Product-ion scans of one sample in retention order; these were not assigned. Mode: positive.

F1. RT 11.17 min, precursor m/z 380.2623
high, above 30% of base peak: 210.081. mid, 5-30%: 139.033 / 167.032 / 181.054 / 209.116 / 279.230 / 280.224. low, below 5%: 120.977 / 153.050 / 336.297.

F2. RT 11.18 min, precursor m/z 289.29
high, above 30% of base peak: 106.140. mid, 5-30%: 107.135. low, below 5%: 89.125.

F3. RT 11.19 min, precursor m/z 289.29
high, above 30% of base peak: 107.128. low, below 5%: 228.286 / 257.138 / 258.255 / 261.275 / 272.217.

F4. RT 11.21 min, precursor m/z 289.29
high, above 30% of base peak: 88.104 / 106.125 / 271.332. mid, 5-30%: 102.132 / 107.112.

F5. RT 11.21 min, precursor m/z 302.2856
high, above 30% of base peak: 132.144 / 201.184 / 202.157 / 285.254. mid, 5-30%: 104.121 / 131.164 / 173.180 / 183.162 / 228.251 / 246.289.

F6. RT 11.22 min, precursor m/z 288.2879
high, above 30% of base peak: 106.101 / 270.335. mid, 5-30%: 88.107 / 102.125.

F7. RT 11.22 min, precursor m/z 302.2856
high, above 30% of base peak: 132.112 / 201.138 / 202.119 / 285.258. mid, 5-30%: 104.106 / 131.146 / 173.121 / 183.138 / 228.234 / 246.259.

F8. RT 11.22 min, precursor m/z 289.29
high, above 30% of base peak: 88.116 / 106.117. mid, 5-30%: 107.121.

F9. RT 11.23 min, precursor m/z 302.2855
high, above 30% of base peak: 132.093 / 201.121 / 202.118. mid, 5-30%: 104.097 / 131.111 / 173.128 / 183.151 / 228.230 / 246.281 / 285.249.

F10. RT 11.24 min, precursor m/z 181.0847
high, above 30% of base peak: 139.040 / 153.055 / 163.101. mid, 5-30%: 93.127 / 107.118 / 121.120 / 135.088 / 148.955. low, below 5%: 109.059 / 136.104.

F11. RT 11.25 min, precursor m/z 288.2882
high, above 30% of base peak: 88.112 / 106.141. mid, 5-30%: 102.122 / 188.156 / 201.175. low, below 5%: 90.043 / 118.068 / 183.197.

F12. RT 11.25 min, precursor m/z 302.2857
high, above 30% of base peak: 132.093 / 201.148 / 202.145. mid, 5-30%: 104.053 / 131.107 / 158.167 / 173.134 / 183.124 / 246.279 / 285.263.

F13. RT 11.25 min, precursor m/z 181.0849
high, above 30% of base peak: 139.054 / 153.052 / 163.092. mid, 5-30%: 79.087 / 107.103 / 121.126 / 135.117 / 149.112. low, below 5%: 137.172 / 164.169.

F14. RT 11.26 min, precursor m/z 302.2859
high, above 30% of base peak: 104.071 / 132.098 / 201.156 / 202.134. mid, 5-30%: 131.127 / 158.134 / 173.146 / 183.158 / 246.263 / 285.218.

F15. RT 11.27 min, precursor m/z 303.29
high, above 30% of base peak: 132.141 / 201.211 / 202.183. mid, 5-30%: 133.117 / 158.163 / 173.153 / 176.185 / 183.175 / 203.157 / 246.285.

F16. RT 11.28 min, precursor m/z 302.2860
high, above 30% of base peak: 104.087 / 132.084 / 201.157 / 202.125. mid, 5-30%: 103.098 / 131.097 / 158.117 / 176.119 / 183.123 / 246.270.

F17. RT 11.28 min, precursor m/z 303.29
high, above 30% of base peak: 201.208 / 202.200. mid, 5-30%: 133.148 / 150.171 / 173.197 / 176.224 / 183.217 / 184.238 / 203.205 / 228.282.

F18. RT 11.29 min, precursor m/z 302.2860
high, above 30% of base peak: 104.089 / 132.116 / 201.159 / 202.130. mid, 5-30%: 103.110 / 131.123 / 158.122 / 183.165 / 246.246 / 285.267.

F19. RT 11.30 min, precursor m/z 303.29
high, above 30% of base peak: 132.145 / 201.186 / 202.172. mid, 5-30%: 131.156 / 133.122 / 158.185 / 173.170 / 176.195 / 183.169 / 246.297.

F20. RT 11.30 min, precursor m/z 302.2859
high, above 30% of base peak: 104.101 / 132.115 / 201.168 / 202.143. mid, 5-30%: 131.117 / 158.141 / 173.142 / 183.168 / 246.288 / 285.309.

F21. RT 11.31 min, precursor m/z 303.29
high, above 30% of base peak: 104.130 / 132.121 / 201.128 / 202.138. mid, 5-30%: 131.153 / 133.096 / 158.162 / 176.147 / 183.148 / 246.264.

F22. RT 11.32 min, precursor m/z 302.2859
high, above 30% of base peak: 132.115 / 201.163 / 202.185. mid, 5-30%: 104.121 / 131.146 / 158.167 / 173.162 / 176.184 / 183.182 / 285.293.

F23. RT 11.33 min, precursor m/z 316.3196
high, above 30% of base peak: 106.095. mid, 5-30%: 146.113 / 216.200. low, below 5%: 102.133 / 158.103 / 215.180 / 272.327 / 299.374.

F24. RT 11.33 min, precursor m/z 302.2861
high, above 30% of base peak: 104.089 / 132.094 / 201.112 / 202.123. mid, 5-30%: 103.072 / 131.100 / 158.143 / 173.145 / 183.137 / 246.222.

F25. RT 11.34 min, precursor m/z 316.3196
high, above 30% of base peak: 118.106 / 146.155 / 158.160 / 215.211 / 216.204 / 228.248 / 299.325. mid, 5-30%: 270.171 / 271.189 / 284.345.

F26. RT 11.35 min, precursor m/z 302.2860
high, above 30% of base peak: 104.120 / 132.100 / 201.182 / 202.146. mid, 5-30%: 103.127 / 131.114 / 158.152 / 173.157 / 183.168 / 246.271.

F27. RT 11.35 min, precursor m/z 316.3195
high, above 30% of base peak: 106.126. low, below 5%: 146.149 / 215.168 / 216.205 / 299.368.

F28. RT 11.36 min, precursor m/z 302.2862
high, above 30% of base peak: 104.111 / 132.114 / 201.172 / 202.175. mid, 5-30%: 103.109 / 131.145 / 158.164 / 176.155 / 183.152 / 246.285.

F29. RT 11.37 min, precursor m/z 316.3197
high, above 30% of base peak: 106.124. mid, 5-30%: 272.329. low, below 5%: 146.126 / 158.173 / 215.202 / 216.181 / 228.250 / 254.317.

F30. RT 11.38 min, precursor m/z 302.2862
high, above 30% of base peak: 104.120 / 132.113 / 201.173 / 202.176. mid, 5-30%: 103.139 / 131.138 / 158.168 / 176.170 / 183.158 / 246.284.

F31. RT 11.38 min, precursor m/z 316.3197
high, above 30% of base peak: 146.158 / 216.245. mid, 5-30%: 107.104 / 164.145 / 233.242 / 270.337 / 271.209 / 283.831 / 287.182 / 289.211.

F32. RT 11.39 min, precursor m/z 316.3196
high, above 30% of base peak: 106.108. mid, 5-30%: 102.123. low, below 5%: 107.081 / 146.149 / 158.132 / 215.238 / 216.206 / 273.180 / 284.257.

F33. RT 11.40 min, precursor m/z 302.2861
high, above 30% of base peak: 104.096 / 132.112 / 201.180 / 202.158. mid, 5-30%: 103.116 / 131.125 / 158.149 / 176.147 / 183.114 / 246.275.

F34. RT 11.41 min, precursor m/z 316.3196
high, above 30% of base peak: 102.114 / 146.154. mid, 5-30%: 107.144 / 215.238 / 228.245 / 258.321 / 270.241 / 271.280 / 273.299 / 284.319.

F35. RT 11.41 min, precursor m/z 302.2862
high, above 30% of base peak: 104.113 / 132.128 / 201.178 / 202.177. mid, 5-30%: 103.107 / 131.133 / 158.185 / 173.185 / 176.155 / 183.171.

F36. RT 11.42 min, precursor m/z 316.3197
high, above 30% of base peak: 106.124. low, below 5%: 146.126 / 215.217 / 255.315 / 271.199.

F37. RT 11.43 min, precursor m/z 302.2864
high, above 30% of base peak: 104.106 / 132.116 / 201.172 / 202.182. mid, 5-30%: 103.131 / 131.159 / 158.170 / 173.169 / 183.183 / 246.284.

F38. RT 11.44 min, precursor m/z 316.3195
high, above 30% of base peak: 106.115. mid, 5-30%: 102.142. low, below 5%: 146.138 / 215.229.

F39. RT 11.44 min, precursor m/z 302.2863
high, above 30% of base peak: 104.131 / 132.130 / 201.161 / 202.158. mid, 5-30%: 103.125 / 131.149 / 173.202 / 176.189 / 183.163 / 246.283.

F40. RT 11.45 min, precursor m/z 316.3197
high, above 30% of base peak: 106.135. low, below 5%: 146.159 / 215.257 / 216.251 / 258.279 / 271.262 / 284.204.

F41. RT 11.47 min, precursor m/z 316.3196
high, above 30% of base peak: 106.114. mid, 5-30%: 102.139 / 271.200. low, below 5%: 158.197 / 270.321 / 284.352.

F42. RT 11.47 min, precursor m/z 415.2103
high, above 30% of base peak: 119.107 / 295.191. mid, 5-30%: 127.056 / 133.071 / 247.108 / 277.162 / 279.178 / 397.353. low, below 5%: 259.131 / 396.469.

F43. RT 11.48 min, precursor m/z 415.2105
high, above 30% of base peak: 119.113 / 295.175. mid, 5-30%: 127.053 / 133.068 / 247.155 / 277.147 / 279.207 / 397.378. low, below 5%: 151.061 / 259.134.

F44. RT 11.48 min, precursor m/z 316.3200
high, above 30% of base peak: 102.133 / 106.137. mid, 5-30%: 146.137 / 270.260 / 271.227 / 273.255 / 284.304. low, below 5%: 215.261 / 228.255 / 258.294.

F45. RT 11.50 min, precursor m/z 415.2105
high, above 30% of base peak: 119.118 / 295.161. mid, 5-30%: 127.043 / 133.092 / 247.101 / 259.152 / 277.164 / 396.440 / 397.329. low, below 5%: 279.182.

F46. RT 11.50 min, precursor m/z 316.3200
high, above 30% of base peak: 102.108 / 106.101. mid, 5-30%: 146.117 / 215.241 / 216.196 / 270.264 / 271.190 / 273.253 / 284.308 / 285.128.

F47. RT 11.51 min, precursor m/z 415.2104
high, above 30% of base peak: 119.105 / 295.200. mid, 5-30%: 127.064 / 133.095 / 247.118 / 277.208 / 279.206 / 302.263 / 397.430. low, below 5%: 259.152.

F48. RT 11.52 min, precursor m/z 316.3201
high, above 30% of base peak: 106.143. mid, 5-30%: 158.183 / 216.270 / 258.297 / 270.329 / 271.222 / 273.253 / 274.209 / 284.261 / 285.185.

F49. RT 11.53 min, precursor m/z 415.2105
high, above 30% of base peak: 119.127 / 295.197. mid, 5-30%: 127.072 / 133.111 / 247.146 / 277.187 / 279.223 / 302.255 / 397.395. low, below 5%: 259.155.

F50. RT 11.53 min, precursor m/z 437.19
high, above 30% of base peak: 303.247. mid, 5-30%: 379.399 / 391.369 / 407.357 / 419.344. low, below 5%: 259.211 / 377.306 / 393.300 / 405.273 / 418.438.

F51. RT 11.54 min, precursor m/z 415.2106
high, above 30% of base peak: 119.133 / 295.209. mid, 5-30%: 133.081 / 247.128 / 277.182 / 279.233 / 302.248 / 396.652. low, below 5%: 127.068 / 383.403.

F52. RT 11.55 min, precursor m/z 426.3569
high, above 30% of base peak: 247.309 / 265.322 / 269.248 / 283.297 / 297.294 / 311.347 / 367.330. mid, 5-30%: 157.074 / 241.211 / 255.215.

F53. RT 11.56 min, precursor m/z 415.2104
high, above 30% of base peak: 119.128 / 295.201. mid, 5-30%: 133.093 / 247.129 / 277.193 / 279.163 / 302.250 / 359.241 / 396.475 / 397.424.

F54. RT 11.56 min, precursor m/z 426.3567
high, above 30% of base peak: 247.299 / 269.236 / 283.288 / 297.294 / 367.315. mid, 5-30%: 157.046 / 241.184 / 255.189 / 311.322 / 408.390.

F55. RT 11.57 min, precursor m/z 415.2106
high, above 30% of base peak: 119.130 / 295.187. mid, 5-30%: 133.077 / 247.163 / 277.194 / 302.267 / 359.228 / 383.424 / 396.488 / 397.381.

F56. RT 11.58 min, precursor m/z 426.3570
high, above 30% of base peak: 283.324 / 367.375. mid, 5-30%: 157.094 / 227.225 / 241.239 / 255.270 / 269.276 / 297.329 / 311.338 / 408.423.

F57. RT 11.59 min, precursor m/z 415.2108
high, above 30% of base peak: 119.133 / 295.184. mid, 5-30%: 133.057 / 247.133 / 277.174 / 279.181 / 302.196 / 359.191 / 396.449 / 397.348.

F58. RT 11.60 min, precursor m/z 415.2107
high, above 30% of base peak: 119.130 / 295.227. mid, 5-30%: 127.065 / 133.101 / 247.172 / 277.195 / 279.227 / 302.263 / 359.273. low, below 5%: 259.187.

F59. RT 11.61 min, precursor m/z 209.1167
high, above 30% of base peak: 139.051 / 153.045. mid, 5-30%: 135.071 / 191.105. low, below 5%: 107.117 / 121.084 / 149.106 / 163.169 / 164.133 / 165.202.

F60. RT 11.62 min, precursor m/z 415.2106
high, above 30% of base peak: 119.109 / 295.208. mid, 5-30%: 133.075 / 247.145 / 277.142 / 302.225 / 356.431 / 359.229 / 383.350 / 397.380.

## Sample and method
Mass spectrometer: LTQ Orbitrap Velos (Thermo Scientific)
Study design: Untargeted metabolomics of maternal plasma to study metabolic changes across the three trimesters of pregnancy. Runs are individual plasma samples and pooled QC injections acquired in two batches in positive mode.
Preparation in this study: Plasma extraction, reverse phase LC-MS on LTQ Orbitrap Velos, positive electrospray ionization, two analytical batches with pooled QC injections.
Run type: pooled QC
Study: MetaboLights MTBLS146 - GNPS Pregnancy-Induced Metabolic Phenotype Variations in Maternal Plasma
